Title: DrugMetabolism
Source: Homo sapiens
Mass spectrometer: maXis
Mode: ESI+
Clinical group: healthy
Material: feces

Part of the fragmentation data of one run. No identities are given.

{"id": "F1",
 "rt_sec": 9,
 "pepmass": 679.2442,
 "mzs": [115.031, 247.095, 337.105, 338.107, 365.137, 365.200, 366.139, 366.312, 389.715, 443.254, 486.868, 491.672, 534.328, 538.962, 599.534, 601.077, 609.913, 676.929],
 "intensities": [4, 5, 33, 12, 100, 7, 15, 3, 4, 8, 4, 6, 4, 4, 3, 5, 5, 4]}

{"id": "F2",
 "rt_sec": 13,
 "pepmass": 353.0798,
 "mzs": [122.924, 126.050, 147.042, 201.934, 206.950, 216.946, 217.016, 234.961, 236.904, 237.907, 238.905, 246.954, 308.002, 348.942, 351.126, 351.151, 351.175, 353.080],
 "intensities": [8, 5, 5, 6, 7, 6, 4, 18, 11, 9, 5, 5, 5, 5, 5, 8, 6, 100]}

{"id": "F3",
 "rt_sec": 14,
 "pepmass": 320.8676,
 "mzs": [90.974, 106.950, 122.923, 124.922, 202.054, 204.102, 205.105, 229.120, 236.904, 238.904, 272.952, 274.137, 276.332, 283.058, 298.092, 301.140, 319.118, 319.155],
 "intensities": [6, 5, 54, 6, 4, 8, 4, 21, 8, 3, 4, 4, 4, 4, 4, 4, 9, 100]}

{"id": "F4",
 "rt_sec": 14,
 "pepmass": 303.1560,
 "mzs": [122.081, 122.922, 123.091, 124.919, 166.951, 177.006, 195.113, 203.045, 211.110, 212.105, 213.124, 214.132, 236.914, 256.981, 285.145, 297.997, 301.142, 303.156],
 "intensities": [1, 12, 3, 2, 1, 1, 2, 1, 2, 1, 25, 2, 1, 2, 1, 1, 10, 100]}

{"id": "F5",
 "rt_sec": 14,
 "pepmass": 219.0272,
 "mzs": [85.023, 86.092, 128.998, 134.007, 146.103, 147.013, 148.055, 149.021, 161.031, 162.075, 171.111, 173.032, 177.022, 179.087, 195.017, 199.054, 209.058, 219.029],
 "intensities": [5, 6, 8, 5, 8, 6, 5, 5, 8, 5, 5, 7, 5, 5, 5, 5, 5, 100]}

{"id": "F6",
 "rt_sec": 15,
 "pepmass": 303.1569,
 "mzs": [103.052, 116.068, 137.072, 143.022, 158.078, 191.038, 200.041, 211.104, 212.111, 213.124, 214.052, 228.107, 283.030, 286.051, 287.131, 288.123, 301.141, 303.156],
 "intensities": [2, 2, 2, 2, 2, 2, 3, 2, 2, 27, 3, 2, 2, 2, 3, 2, 17, 100]}

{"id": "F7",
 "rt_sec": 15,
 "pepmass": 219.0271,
 "mzs": [130.080, 145.019, 148.060, 159.001, 161.028, 162.005, 174.133, 180.044, 191.037, 195.049, 197.037, 200.091, 201.102, 202.106, 202.135, 206.123, 208.041, 219.028],
 "intensities": [16, 14, 38, 13, 22, 17, 14, 14, 14, 17, 11, 16, 16, 15, 12, 13, 21, 100]}

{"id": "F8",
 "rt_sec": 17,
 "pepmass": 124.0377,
 "mzs": [78.030, 80.042, 101.014, 107.026, 107.067, 124.039],
 "intensities": [2, 5, 3, 2, 4, 100]}

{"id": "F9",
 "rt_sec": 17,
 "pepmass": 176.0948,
 "mzs": [84.076, 112.074, 113.069, 128.020, 129.073, 130.048, 130.085, 134.045, 143.068, 144.086, 151.046, 155.023, 158.043, 158.998, 159.076, 172.957, 173.033, 176.098],
 "intensities": [9, 12, 7, 10, 7, 7, 34, 7, 8, 8, 11, 8, 8, 6, 63, 6, 12, 100]}

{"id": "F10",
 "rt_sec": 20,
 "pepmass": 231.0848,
 "mzs": [101.075, 106.050, 116.067, 124.068, 161.009, 166.098, 168.015, 184.069, 184.107, 185.109, 188.133, 196.060, 204.125, 206.151, 213.062, 213.121, 220.051, 231.084],
 "intensities": [3, 3, 5, 3, 3, 3, 2, 3, 44, 7, 3, 3, 3, 3, 2, 6, 2, 100]}

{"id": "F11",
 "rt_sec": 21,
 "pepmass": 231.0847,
 "mzs": [100.074, 129.099, 140.057, 142.051, 152.077, 153.065, 166.093, 180.025, 184.108, 185.097, 185.117, 188.771, 195.072, 212.094, 213.079, 215.078, 222.132, 231.084],
 "intensities": [1, 2, 1, 1, 1, 2, 2, 1, 20, 1, 2, 1, 2, 1, 1, 2, 1, 100]}

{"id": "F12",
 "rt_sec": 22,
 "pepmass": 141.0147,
 "mzs": [77.034, 85.030, 94.025, 95.017, 96.042, 99.004, 113.021, 114.051, 115.977, 123.054, 125.022, 125.138, 141.015],
 "intensities": [6, 8, 9, 9, 8, 7, 14, 9, 9, 6, 7, 8, 100]}

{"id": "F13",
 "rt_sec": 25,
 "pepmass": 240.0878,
 "mzs": [101.019, 101.056, 116.007, 122.023, 124.070, 133.031, 135.075, 140.033, 164.073, 167.111, 178.047, 181.164, 190.053, 192.045, 196.114, 212.106, 223.067, 240.089],
 "intensities": [8, 20, 9, 11, 9, 9, 9, 54, 7, 10, 11, 8, 8, 13, 9, 8, 8, 100]}

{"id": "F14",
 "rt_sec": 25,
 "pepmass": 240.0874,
 "mzs": [101.057, 105.038, 112.037, 140.033, 147.028, 163.079, 163.947, 182.018, 191.034, 193.006, 195.119, 196.102, 200.985, 211.145, 224.098, 230.000, 233.921, 240.088],
 "intensities": [12, 8, 7, 79, 9, 10, 7, 10, 7, 7, 8, 9, 8, 12, 13, 7, 7, 100]}

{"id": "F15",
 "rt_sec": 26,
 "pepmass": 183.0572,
 "mzs": [91.049, 97.019, 113.968, 114.978, 131.962, 133.030, 141.956, 142.962, 148.041, 154.047, 155.057, 159.969, 164.022, 164.068, 166.052, 167.032, 176.029, 179.152],
 "intensities": [27, 23, 19, 14, 16, 14, 100, 24, 31, 29, 21, 53, 16, 24, 76, 25, 25, 14]}

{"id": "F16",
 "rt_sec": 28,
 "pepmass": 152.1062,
 "mzs": [98.998, 121.062, 122.068, 128.016, 129.009, 136.082, 152.107],
 "intensities": [9, 100, 6, 6, 10, 6, 37]}

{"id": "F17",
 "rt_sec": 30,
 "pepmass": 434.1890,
 "mzs": [164.985, 201.063, 208.067, 215.083, 235.075, 253.076, 257.124, 260.023, 278.077, 287.052, 295.092, 316.071, 366.094, 378.078, 394.188, 403.185, 417.186, 434.185],
 "intensities": [6, 9, 7, 8, 6, 8, 8, 7, 10, 7, 7, 8, 10, 7, 7, 9, 15, 100]}

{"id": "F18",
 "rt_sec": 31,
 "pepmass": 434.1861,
 "mzs": [85.026, 152.001, 181.003, 200.070, 207.060, 221.981, 238.114, 244.986, 272.144, 306.129, 310.225, 312.086, 318.992, 349.130, 365.125, 387.068, 392.173, 432.139],
 "intensities": [41, 47, 84, 45, 69, 47, 41, 57, 100, 41, 51, 73, 47, 45, 59, 65, 41, 47]}

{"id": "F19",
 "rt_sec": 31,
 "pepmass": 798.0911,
 "mzs": [164.924, 167.182, 177.062, 343.107, 353.102, 394.067, 469.087, 481.045, 483.142, 517.065, 551.087, 563.098, 568.058, 580.634, 590.018, 644.010, 725.062, 794.109],
 "intensities": [11, 10, 100, 7, 7, 7, 6, 7, 6, 7, 8, 6, 8, 6, 7, 15, 6, 8]}

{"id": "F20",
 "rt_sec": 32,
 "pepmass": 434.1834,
 "mzs": [101.057, 106.024, 132.062, 163.028, 189.009, 235.133, 255.065, 263.049, 275.988, 282.024, 303.107, 319.070, 351.937, 376.166, 392.185, 402.207, 432.120, 434.189],
 "intensities": [5, 4, 4, 6, 5, 4, 4, 5, 5, 7, 4, 5, 6, 6, 13, 4, 7, 100]}

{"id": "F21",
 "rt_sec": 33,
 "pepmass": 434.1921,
 "mzs": [159.055, 169.048, 200.069, 201.071, 222.149, 226.072, 254.110, 276.115, 320.018, 361.941, 393.167, 397.133, 400.267, 411.073, 416.167, 416.229, 431.160, 434.191],
 "intensities": [6, 6, 6, 13, 6, 8, 6, 5, 6, 5, 5, 6, 6, 8, 5, 5, 5, 100]}

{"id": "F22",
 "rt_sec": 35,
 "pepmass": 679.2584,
 "mzs": [221.065, 298.056, 334.129, 337.106, 338.109, 343.162, 365.137, 366.136, 367.127, 383.978, 438.102, 454.835, 473.524, 501.536, 515.917, 527.598, 570.204, 652.407],
 "intensities": [6, 9, 8, 43, 15, 7, 100, 20, 6, 6, 6, 10, 9, 6, 6, 6, 7, 6]}

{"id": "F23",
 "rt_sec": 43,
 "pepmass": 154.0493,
 "mzs": [97.008, 99.004, 113.963, 127.071, 134.986, 150.104, 154.050],
 "intensities": [7, 6, 13, 8, 5, 14, 100]}

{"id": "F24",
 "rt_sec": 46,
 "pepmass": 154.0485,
 "mzs": [113.964, 129.931, 132.090, 139.030, 154.049],
 "intensities": [8, 6, 12, 6, 100]}

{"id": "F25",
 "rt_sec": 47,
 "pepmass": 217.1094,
 "mzs": [105.032, 154.035, 158.078, 159.970, 171.085, 177.119, 178.996, 197.010, 198.140, 211.009, 217.106],
 "intensities": [17, 5, 5, 9, 12, 9, 5, 5, 6, 6, 100]}

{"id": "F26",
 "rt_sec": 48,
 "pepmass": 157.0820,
 "mzs": [84.036, 110.870, 111.079, 112.073, 117.967, 122.910, 125.001, 128.944, 132.973, 133.979, 135.012, 138.927, 145.018, 146.960, 157.081],
 "intensities": [5, 5, 10, 8, 7, 6, 21, 18, 9, 14, 9, 7, 10, 8, 100]}

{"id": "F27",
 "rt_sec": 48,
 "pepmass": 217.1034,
 "mzs": [90.052, 119.084, 131.063, 140.062, 151.018, 157.086, 158.009, 171.030, 173.108, 174.026, 179.002, 194.939, 195.049, 200.057, 200.130, 204.054, 207.066, 217.106],
 "intensities": [5, 4, 6, 5, 4, 4, 5, 5, 4, 5, 4, 4, 14, 5, 6, 5, 5, 100]}

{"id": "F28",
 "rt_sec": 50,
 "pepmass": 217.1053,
 "mzs": [99.040, 105.030, 106.033, 128.076, 129.958, 139.075, 153.088, 157.089, 179.007, 182.121, 191.078, 193.092, 195.049, 197.013, 217.104],
 "intensities": [3, 11, 6, 3, 3, 3, 3, 3, 3, 5, 4, 4, 13, 4, 100]}

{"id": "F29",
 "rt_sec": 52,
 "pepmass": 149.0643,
 "mzs": [105.031, 112.090, 132.005, 135.012],
 "intensities": [100, 26, 14, 15]}

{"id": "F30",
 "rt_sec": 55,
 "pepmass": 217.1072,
 "mzs": [105.033, 127.043, 147.002, 173.025, 177.010, 180.149, 188.026, 191.061, 195.049, 198.076, 198.111, 200.128, 217.106],
 "intensities": [5, 3, 6, 6, 5, 5, 9, 8, 11, 6, 6, 4, 100]}

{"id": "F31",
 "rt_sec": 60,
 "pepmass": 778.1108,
 "mzs": [155.067, 157.084, 158.088, 242.034, 313.007, 432.383, 439.193, 446.115, 456.049, 517.790, 557.027, 561.919, 583.274, 616.289, 619.412, 644.009, 646.019, 684.896],
 "intensities": [4, 100, 11, 3, 3, 3, 3, 3, 5, 4, 3, 3, 3, 3, 4, 11, 3, 4]}

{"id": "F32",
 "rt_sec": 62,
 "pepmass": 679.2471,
 "mzs": [169.083, 337.105, 338.101, 339.100, 343.131, 365.135, 366.146, 389.114, 391.020, 489.106, 493.481, 515.591, 540.408, 541.026, 553.081, 554.956, 626.431, 636.724],
 "intensities": [6, 73, 18, 8, 9, 100, 30, 10, 7, 8, 9, 7, 10, 10, 7, 7, 7, 7]}

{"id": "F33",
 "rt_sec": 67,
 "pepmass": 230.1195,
 "mzs": [84.953, 86.087, 135.066, 146.972, 154.085, 163.074, 189.010, 189.960, 199.995, 215.105, 216.085, 216.105, 230.121],
 "intensities": [9, 5, 8, 9, 8, 8, 8, 5, 13, 9, 7, 6, 100]}

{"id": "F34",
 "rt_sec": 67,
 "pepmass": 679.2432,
 "mzs": [337.099, 338.082, 338.113, 363.154, 365.139, 366.135, 367.145, 428.057, 447.087, 490.882, 490.986, 496.862, 501.046, 525.438, 527.468, 528.889, 570.957, 623.043],
 "intensities": [28, 6, 11, 6, 100, 24, 12, 6, 7, 6, 6, 5, 6, 11, 6, 6, 6, 6]}

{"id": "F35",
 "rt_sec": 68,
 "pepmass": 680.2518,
 "mzs": [157.082, 181.096, 266.030, 337.104, 338.106, 339.116, 365.138, 366.145, 368.144, 433.765, 476.564, 484.912, 486.886, 540.284, 541.893, 573.886, 616.050, 651.065],
 "intensities": [8, 6, 6, 18, 12, 11, 100, 24, 8, 7, 8, 7, 7, 12, 9, 8, 6, 7]}

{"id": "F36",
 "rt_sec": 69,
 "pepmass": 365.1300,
 "mzs": [141.054, 181.097, 184.078, 185.905, 227.079, 243.092, 260.926, 293.180, 294.136, 299.071, 331.136, 345.180, 346.145, 347.129, 347.316, 348.109, 349.360, 363.114],
 "intensities": [51, 63, 49, 45, 45, 100, 41, 47, 63, 59, 51, 55, 45, 45, 59, 65, 67, 45]}

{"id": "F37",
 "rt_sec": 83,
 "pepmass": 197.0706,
 "mzs": [84.956, 108.982, 140.046, 140.948, 151.033, 151.067, 152.105, 153.088, 158.052, 174.111, 176.012, 178.998, 195.058, 197.068],
 "intensities": [7, 8, 7, 5, 7, 6, 6, 6, 11, 11, 9, 5, 5, 100]}

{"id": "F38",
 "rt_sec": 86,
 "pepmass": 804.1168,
 "mzs": [83.019, 165.092, 183.099, 184.099, 443.483, 448.996, 494.595, 515.984, 528.005, 553.689, 628.823, 641.041, 643.425, 644.003, 644.044, 658.623, 673.860, 693.077],
 "intensities": [6, 5, 100, 26, 5, 5, 6, 5, 6, 7, 6, 8, 6, 11, 6, 5, 5, 6]}

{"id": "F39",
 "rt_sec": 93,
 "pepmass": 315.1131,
 "mzs": [105.032, 129.100, 149.058, 150.064, 313.202],
 "intensities": [13, 2, 100, 11, 3]}

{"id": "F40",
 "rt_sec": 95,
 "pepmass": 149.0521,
 "mzs": [105.029, 132.975],
 "intensities": [100, 20]}

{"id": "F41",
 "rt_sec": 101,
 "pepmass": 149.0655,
 "mzs": [84.958, 105.030, 130.083, 132.004, 137.110],
 "intensities": [54, 100, 40, 48, 75]}

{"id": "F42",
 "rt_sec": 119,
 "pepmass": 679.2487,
 "mzs": [143.067, 305.126, 337.107, 338.118, 345.077, 349.039, 365.090, 365.137, 366.148, 441.097, 451.065, 465.118, 486.092, 538.959, 598.931, 604.631, 660.004, 677.192],
 "intensities": [5, 5, 79, 17, 5, 8, 5, 100, 25, 6, 7, 5, 5, 5, 6, 7, 6, 5]}

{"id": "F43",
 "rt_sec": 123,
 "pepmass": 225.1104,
 "mzs": [113.959, 149.059, 164.069, 167.103, 167.128, 183.909, 195.052, 195.068, 196.051, 203.063, 206.120, 207.115, 221.036, 225.109],
 "intensities": [7, 5, 4, 5, 6, 4, 4, 5, 5, 6, 4, 12, 4, 100]}

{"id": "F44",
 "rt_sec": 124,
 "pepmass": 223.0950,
 "mzs": [85.027, 113.958, 147.967, 153.013, 154.055, 160.993, 162.090, 169.036, 176.116, 179.006, 179.068, 180.029, 196.999, 205.087, 216.085, 220.082, 221.126, 223.096],
 "intensities": [5, 8, 4, 5, 5, 4, 4, 6, 7, 6, 4, 9, 10, 8, 5, 6, 4, 100]}

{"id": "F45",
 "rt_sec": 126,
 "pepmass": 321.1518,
 "mzs": [128.072, 137.064, 156.070, 160.088, 171.151, 202.137, 223.107, 267.984, 289.102, 302.125, 303.145, 304.090, 304.140, 311.057, 319.103, 319.138, 319.162, 321.155],
 "intensities": [18, 16, 9, 12, 8, 8, 8, 9, 11, 9, 58, 9, 13, 19, 17, 14, 13, 100]}

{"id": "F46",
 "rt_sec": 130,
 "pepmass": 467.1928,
 "mzs": [116.068, 149.051, 164.105, 179.082, 200.040, 269.123, 298.099, 306.140, 352.146, 356.102, 359.653, 375.194, 421.029, 437.202, 447.162, 450.125, 457.174, 467.188],
 "intensities": [10, 8, 9, 8, 9, 10, 8, 8, 11, 10, 8, 8, 11, 10, 8, 9, 8, 100]}

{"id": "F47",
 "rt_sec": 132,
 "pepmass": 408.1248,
 "mzs": [151.061, 184.040, 199.071, 213.068, 234.116, 254.071, 255.137, 261.111, 279.040, 297.054, 298.062, 329.099, 342.105, 347.112, 363.109, 391.094, 401.220, 406.154],
 "intensities": [10, 9, 9, 25, 10, 17, 16, 13, 35, 100, 13, 12, 10, 23, 20, 16, 9, 17]}

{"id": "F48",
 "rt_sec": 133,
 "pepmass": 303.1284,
 "mzs": [86.092, 123.046, 135.046, 137.057, 138.020, 138.062, 155.101, 157.132, 162.055, 195.031, 212.068, 255.062, 268.070, 269.131, 272.153, 273.089, 285.186, 301.084],
 "intensities": [20, 26, 22, 100, 22, 29, 20, 26, 20, 21, 20, 32, 24, 30, 25, 23, 25, 34]}

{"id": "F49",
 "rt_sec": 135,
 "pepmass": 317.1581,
 "mzs": [87.042, 105.030, 149.059, 150.065, 154.101, 199.149, 200.141, 220.116, 226.115, 251.055, 259.116, 290.176, 296.142, 298.101, 312.155, 315.005, 315.139, 317.159],
 "intensities": [3, 4, 100, 11, 4, 3, 5, 3, 4, 4, 12, 4, 3, 3, 3, 3, 12, 18]}

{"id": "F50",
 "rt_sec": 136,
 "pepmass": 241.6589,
 "mzs": [84.074, 86.082, 99.081, 105.030, 114.070, 116.068, 117.076, 127.075, 181.133, 198.167, 208.053, 218.118, 223.158, 224.052, 224.149, 239.150, 240.128, 240.156],
 "intensities": [14, 9, 10, 10, 9, 100, 9, 8, 8, 9, 10, 15, 9, 7, 12, 56, 22, 25]}

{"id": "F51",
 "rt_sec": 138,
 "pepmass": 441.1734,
 "mzs": [207.117, 215.136, 236.054, 236.073, 256.182, 259.091, 279.132, 307.061, 356.156, 357.153, 359.161, 366.819, 373.155, 400.186, 417.104, 431.657, 439.178, 441.176],
 "intensities": [6, 5, 5, 5, 5, 5, 8, 6, 7, 5, 5, 6, 7, 6, 7, 5, 9, 100]}

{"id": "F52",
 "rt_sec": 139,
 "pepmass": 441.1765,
 "mzs": [116.067, 119.069, 150.025, 189.057, 230.074, 234.122, 287.103, 312.114, 330.104, 345.134, 357.667, 365.135, 369.166, 372.866, 423.194, 426.129, 439.147, 441.176],
 "intensities": [18, 10, 10, 10, 12, 10, 10, 11, 11, 10, 12, 12, 21, 14, 10, 11, 13, 100]}

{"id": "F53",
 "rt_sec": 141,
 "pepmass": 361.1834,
 "mzs": [84.077, 87.052, 137.098, 163.093, 196.110, 197.132, 212.141, 228.041, 249.070, 265.155, 295.178, 303.145, 332.115, 347.223, 349.385, 359.164, 359.192, 361.183],
 "intensities": [18, 8, 9, 12, 9, 11, 8, 8, 8, 12, 8, 44, 12, 8, 9, 12, 8, 100]}

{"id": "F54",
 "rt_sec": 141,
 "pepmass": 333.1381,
 "mzs": [84.077, 100.074, 120.080, 149.057, 150.060, 166.029, 172.132, 173.131, 197.126, 203.115, 203.150, 209.116, 243.085, 243.131, 297.110, 309.011, 331.138, 331.175],
 "intensities": [7, 8, 6, 100, 6, 5, 6, 6, 6, 7, 7, 5, 6, 8, 6, 7, 10, 15]}

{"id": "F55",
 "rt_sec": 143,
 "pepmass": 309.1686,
 "mzs": [114.092, 116.069, 147.121, 165.097, 166.128, 181.050, 183.075, 197.071, 221.034, 223.164, 236.096, 264.096, 291.166, 297.124, 307.122, 307.165, 307.204, 309.168],
 "intensities": [5, 10, 5, 5, 5, 12, 7, 6, 5, 5, 7, 6, 5, 5, 11, 10, 8, 100]}

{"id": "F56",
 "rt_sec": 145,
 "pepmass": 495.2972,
 "mzs": [169.138, 238.156, 262.112, 307.109, 340.692, 346.174, 353.175, 442.653, 449.196, 452.248, 464.209, 466.280, 467.255, 493.208, 493.266, 493.535, 493.576, 495.297],
 "intensities": [7, 6, 6, 5, 6, 5, 7, 5, 5, 6, 5, 6, 5, 6, 6, 7, 5, 100]}

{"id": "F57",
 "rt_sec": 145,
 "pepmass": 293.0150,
 "mzs": [120.080, 136.088, 167.105, 194.054, 195.058, 196.988, 211.067, 219.037, 221.111, 224.076, 230.019, 245.097, 248.095, 248.139, 274.070, 274.169, 284.121, 293.015],
 "intensities": [9, 10, 9, 10, 8, 10, 9, 9, 11, 10, 10, 9, 10, 15, 11, 14, 11, 100]}

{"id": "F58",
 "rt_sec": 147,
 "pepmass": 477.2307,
 "mzs": [135.065, 235.142, 267.121, 336.090, 368.139, 382.671, 394.134, 443.172, 448.108, 458.133, 459.722, 461.313, 474.154, 474.179, 475.179, 475.236, 475.546, 477.234],
 "intensities": [6, 4, 5, 7, 5, 6, 4, 5, 4, 5, 5, 11, 5, 5, 7, 5, 7, 100]}

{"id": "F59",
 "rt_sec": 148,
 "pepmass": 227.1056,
 "mzs": [86.094, 123.078, 140.071, 150.020, 161.065, 166.095, 170.114, 173.038, 173.116, 183.073, 184.088, 194.139, 197.903, 208.002, 208.100, 208.172, 209.083, 227.106],
 "intensities": [11, 18, 9, 7, 12, 8, 6, 11, 9, 7, 8, 10, 8, 11, 8, 8, 10, 100]}

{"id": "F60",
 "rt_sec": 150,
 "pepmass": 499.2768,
 "mzs": [129.051, 133.088, 173.082, 175.101, 177.120, 243.115, 261.119, 285.116, 287.095, 305.163, 323.164, 356.149, 455.147, 455.247, 479.253, 497.177, 497.248, 499.271],
 "intensities": [10, 14, 14, 8, 8, 9, 8, 9, 8, 17, 8, 11, 8, 10, 8, 17, 20, 100]}

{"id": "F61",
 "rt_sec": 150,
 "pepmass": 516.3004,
 "mzs": [133.084, 155.065, 159.111, 305.163, 337.106, 349.180, 390.187, 412.223, 437.713, 451.212, 459.134, 499.186, 499.278, 500.281, 513.230, 513.337, 514.269, 516.307],
 "intensities": [19, 14, 7, 12, 9, 10, 7, 10, 8, 8, 8, 8, 100, 32, 11, 9, 7, 26]}

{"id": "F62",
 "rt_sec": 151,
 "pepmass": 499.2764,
 "mzs": [89.058, 145.076, 183.070, 186.091, 194.087, 215.122, 234.092, 257.076, 273.045, 287.149, 302.154, 314.090, 371.168, 428.154, 432.673, 496.192, 497.242, 497.703],
 "intensities": [12, 9, 10, 12, 10, 11, 9, 14, 9, 9, 9, 11, 11, 12, 9, 15, 100, 9]}

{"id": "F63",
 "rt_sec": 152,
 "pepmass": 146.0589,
 "mzs": [94.069, 122.017, 128.046, 129.103, 146.059],
 "intensities": [4, 13, 13, 7, 100]}

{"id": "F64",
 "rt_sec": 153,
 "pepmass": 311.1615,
 "mzs": [84.039, 141.064, 149.060, 152.106, 153.129, 159.116, 164.115, 180.093, 211.179, 229.119, 247.166, 265.160, 293.150, 294.162, 302.121, 309.136, 309.179, 311.161],
 "intensities": [4, 4, 5, 4, 5, 4, 5, 6, 4, 7, 4, 6, 5, 4, 4, 5, 11, 100]}

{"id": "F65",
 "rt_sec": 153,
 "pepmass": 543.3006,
 "mzs": [89.056, 111.041, 133.085, 155.067, 173.079, 175.099, 177.118, 184.045, 199.096, 221.136, 305.162, 356.661, 366.146, 437.242, 499.267, 541.191, 541.276, 543.305],
 "intensities": [44, 20, 55, 27, 13, 29, 15, 11, 18, 13, 16, 12, 11, 17, 15, 53, 42, 100]}

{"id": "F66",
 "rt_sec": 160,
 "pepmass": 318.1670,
 "mzs": [105.028, 124.072, 149.058, 150.063, 151.039, 177.049, 180.101, 191.029, 195.114, 207.135, 245.066, 265.142, 272.160, 273.120, 281.120, 316.118, 316.158, 318.165],
 "intensities": [19, 17, 50, 29, 18, 13, 22, 9, 9, 12, 9, 8, 12, 9, 10, 10, 32, 100]}

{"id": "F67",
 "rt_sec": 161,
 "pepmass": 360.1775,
 "mzs": [133.085, 135.079, 137.056, 155.103, 156.013, 163.072, 177.112, 230.115, 239.099, 241.169, 260.164, 263.073, 303.172, 318.145, 325.660, 358.153, 358.182, 360.178],
 "intensities": [2, 2, 4, 2, 1, 6, 2, 2, 3, 2, 2, 2, 2, 2, 2, 2, 4, 100]}

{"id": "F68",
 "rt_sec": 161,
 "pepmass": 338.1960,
 "mzs": [83.043, 89.056, 111.043, 122.063, 132.084, 133.084, 137.056, 144.949, 151.096, 166.091, 177.115, 181.078, 205.127, 271.123, 293.156, 311.018, 321.123, 336.173],
 "intensities": [22, 100, 31, 22, 38, 51, 27, 25, 36, 24, 28, 22, 24, 24, 24, 24, 31, 26]}

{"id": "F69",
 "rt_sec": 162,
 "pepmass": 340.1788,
 "mzs": [87.042, 89.054, 105.031, 133.081, 163.071, 180.108, 189.110, 195.063, 223.142, 233.090, 265.075, 280.098, 322.128, 337.670, 338.109, 338.165, 338.211, 340.179],
 "intensities": [2, 3, 3, 3, 4, 2, 2, 2, 2, 2, 3, 2, 3, 3, 29, 5, 4, 100]}

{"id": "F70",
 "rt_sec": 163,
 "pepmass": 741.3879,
 "mzs": [89.060, 303.176, 337.102, 391.087, 399.232, 721.412, 738.441, 741.388],
 "intensities": [1, 1, 1, 1, 1, 1, 1, 100]}

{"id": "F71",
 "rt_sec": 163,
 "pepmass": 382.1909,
 "mzs": [84.075, 89.058, 124.076, 133.085, 238.061, 251.076, 252.125, 281.079, 337.138, 340.706, 342.128, 348.193, 360.027, 371.693, 379.211, 380.150, 380.188, 382.190],
 "intensities": [1, 2, 1, 1, 1, 1, 2, 1, 1, 1, 1, 1, 1, 1, 1, 1, 1, 100]}

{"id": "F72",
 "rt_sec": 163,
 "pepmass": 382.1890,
 "mzs": [89.056, 133.054, 133.087, 143.093, 166.068, 168.093, 222.190, 241.063, 307.117, 317.125, 317.191, 326.653, 331.176, 364.135, 379.177, 379.680, 380.191, 382.189],
 "intensities": [3, 2, 3, 2, 2, 2, 2, 2, 2, 2, 2, 2, 2, 3, 2, 4, 2, 100]}

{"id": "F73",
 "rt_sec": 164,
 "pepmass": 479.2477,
 "mzs": [89.056, 119.070, 129.055, 133.084, 177.112, 195.124, 267.153, 283.176, 287.155, 311.118, 316.180, 338.194, 350.182, 435.265, 476.243, 476.739, 477.231, 479.247],
 "intensities": [21, 5, 5, 28, 14, 7, 8, 6, 9, 4, 5, 9, 7, 5, 31, 17, 14, 100]}

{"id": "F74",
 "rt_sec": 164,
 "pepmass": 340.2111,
 "mzs": [80.052, 89.055, 102.066, 111.071, 124.079, 133.083, 155.097, 163.076, 164.079, 174.998, 177.114, 194.106, 207.121, 222.070, 247.093, 265.144, 337.107, 338.108],
 "intensities": [12, 72, 31, 15, 19, 48, 18, 29, 8, 8, 23, 7, 7, 9, 11, 7, 9, 100]}
